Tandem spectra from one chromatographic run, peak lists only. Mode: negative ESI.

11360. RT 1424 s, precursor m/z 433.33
433.3300 100

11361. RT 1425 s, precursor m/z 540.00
540.0000 100

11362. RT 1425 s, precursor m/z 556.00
556.0000 100

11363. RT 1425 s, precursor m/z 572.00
572.0000 100

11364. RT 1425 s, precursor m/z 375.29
375.2900 100

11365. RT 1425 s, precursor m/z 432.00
432.0000 100

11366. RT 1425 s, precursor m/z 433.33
433.3300 100

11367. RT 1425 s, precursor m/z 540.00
540.0000 100

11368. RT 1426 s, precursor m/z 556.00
556.0000 100

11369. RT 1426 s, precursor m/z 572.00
572.0000 100

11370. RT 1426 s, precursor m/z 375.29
375.2900 100

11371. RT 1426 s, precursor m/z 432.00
432.0000 100

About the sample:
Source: Mus musculus
Mass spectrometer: Thermo TSQ Quantiva
Material: Liver
Method: bile acid analysis, targeted LC-MS
Treatment: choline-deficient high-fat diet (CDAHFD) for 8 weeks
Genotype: wild type (TCF7L2 LoxP/LoxP control)
Project: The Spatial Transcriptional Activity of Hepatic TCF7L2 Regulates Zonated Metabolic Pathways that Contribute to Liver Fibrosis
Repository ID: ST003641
